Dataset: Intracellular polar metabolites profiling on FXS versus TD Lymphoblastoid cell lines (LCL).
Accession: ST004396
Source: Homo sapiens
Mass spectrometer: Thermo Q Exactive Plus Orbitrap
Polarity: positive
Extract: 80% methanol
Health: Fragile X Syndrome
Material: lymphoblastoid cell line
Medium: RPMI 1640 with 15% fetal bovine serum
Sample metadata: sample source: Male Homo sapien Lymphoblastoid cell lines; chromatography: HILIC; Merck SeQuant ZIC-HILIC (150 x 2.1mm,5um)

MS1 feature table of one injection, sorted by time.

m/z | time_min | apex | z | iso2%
296.243 | 2.17 | 3.4e5 | - | -
192.102 | 2.17 | 3.2e5 | - | -
524.371 | 2.17 | 3.0e5 | - | -
315.180 | 2.17 | 2.8e5 | - | -
196.154 | 2.17 | 2.4e5 | - | -
313.164 | 2.17 | 2.4e5 | - | -
335.105 | 2.17 | 2.1e5 | - | -
350.217 | 2.17 | 2.0e5 | - | -
748.619 | 2.17 | 1.9e5 | - | -
731.606 | 2.17 | 1.6e5 | - | -
272.222 | 2.17 | 1.5e5 | - | -
200.165 | 2.17 | 1.4e5 | - | -
348.201 | 2.17 | 1.4e5 | - | -
304.212 | 2.17 | 1.3e5 | - | -
317.189 | 2.20 | 3.3e5 | - | -
291.180 | 2.20 | 2.5e5 | - | -
169.086 | 2.20 | 2.5e5 | - | -
160.043 | 2.20 | 2.1e5 | - | -
376.233 | 2.20 | 2.0e5 | - | -
336.201 | 2.20 | 1.9e5 | - | -
336.237 | 2.20 | 1.9e5 | - | -
115.076 | 2.20 | 1.7e5 | - | -
195.102 | 2.20 | 1.3e5 | - | -
133.101 | 2.20 | 1.2e5 | - | -
271.154 | 2.20 | 1.2e5 | - | -
151.075 | 2.20 | 8.3e4 | - | -
496.339 | 2.22 | 3.2e5 | - | -
211.133 | 2.22 | 3.1e5 | - | -
259.201 | 2.22 | 2.4e5 | - | -
564.358 | 2.22 | 2.4e5 | - | -
183.102 | 2.22 | 2.2e5 | - | -
229.143 | 2.22 | 2.0e5 | - | -
814.686 | 2.22 | 2.0e5 | 1 | -
274.201 | 2.22 | 1.9e5 | - | -
141.091 | 2.22 | 1.8e5 | - | -
149.060 | 2.22 | 1.6e5 | - | -
608.384 | 2.22 | 1.6e5 | - | -
331.247 | 2.22 | 1.6e5 | - | -
522.355 | 2.22 | 1.5e5 | - | -
223.133 | 2.22 | 1.4e5 | - | -
153.091 | 2.22 | 1.2e5 | - | -
289.212 | 2.25 | 3.7e5 | - | -
216.196 | 2.25 | 3.7e5 | - | -
169.122 | 2.25 | 2.8e5 | - | -
165.091 | 2.25 | 2.2e5 | - | -
159.117 | 2.25 | 1.6e5 | - | -
151.112 | 2.25 | 1.6e5 | - | -
259.154 | 2.25 | 1.5e5 | - | -
147.080 | 2.25 | 1.4e5 | - | -
158.118 | 2.25 | 1.4e5 | - | -
225.112 | 2.27 | 3.1e5 | - | -
260.185 | 2.27 | 2.3e5 | - | -
372.310 | 2.27 | 1.5e5 | - | -
232.154 | 2.27 | 1.3e5 | - | -
120.081 | 2.27 | 1.1e5 | - | -
813.683 | 2.29 | 3.7e5 | - | -
180.102 | 2.29 | 2.2e5 | - | -
198.185 | 2.29 | 1.8e5 | - | -
333.263 | 2.29 | 1.6e5 | - | -
208.170 | 2.29 | 1.5e5 | - | -
174.112 | 2.32 | 3.3e5 | - | -
247.094 | 2.32 | 1.7e5 | - | -
390.285 | 2.32 | 1.5e5 | - | -
117.091 | 2.32 | 1.2e5 | - | -
313.321 | 2.32 | 1.2e5 | - | -
472.275 | 2.32 | 1.1e5 | - | -
343.295 | 2.34 | 3.9e5 | - | -
163.112 | 2.34 | 3.6e5 | - | -
434.180 | 2.34 | 3.1e5 | - | -
417.154 | 2.34 | 2.7e5 | - | -
462.212 | 2.34 | 2.1e5 | - | -
86.061 | 2.34 | 2.1e5 | - | -
156.138 | 2.34 | 1.3e5 | - | -
213.112 | 2.34 | 1.3e5 | - | -
307.110 | 2.34 | 1.3e5 | - | -
265.128 | 2.34 | 1.0e5 | - | -
482.405 | 2.34 | 1.0e5 | - | -
268.175 | 2.34 | 6.0e4 | - | -
327.143 | 2.37 | 3.1e5 | - | -
210.170 | 2.37 | 2.6e5 | - | -
295.157 | 2.37 | 2.2e5 | - | -
428.248 | 2.37 | 1.2e5 | - | -
409.183 | 2.37 | 1.1e5 | - | -
156.102 | 2.37 | 6.9e4 | - | -
214.143 | 2.37 | 6.9e4 | - | -
202.086 | 2.39 | 3.3e5 | - | -
327.201 | 2.39 | 2.8e5 | - | -
149.096 | 2.39 | 2.5e5 | - | -
187.094 | 2.39 | 2.4e5 | - | -
111.117 | 2.39 | 1.7e5 | - | -
787.665 | 2.39 | 1.3e5 | - | -
142.086 | 2.39 | 9.7e4 | - | -
160.043 | 2.39 | 9.2e4 | - | -
245.186 | 2.39 | 8.5e4 | - | -
305.157 | 2.41 | 3.9e5 | - | -
251.131 | 2.41 | 3.3e5 | - | -
221.170 | 2.41 | 1.5e5 | - | -
365.157 | 2.41 | 1.5e5 | - | -
349.183 | 2.41 | 1.5e5 | - | -
186.112 | 2.41 | 1.2e5 | - | -
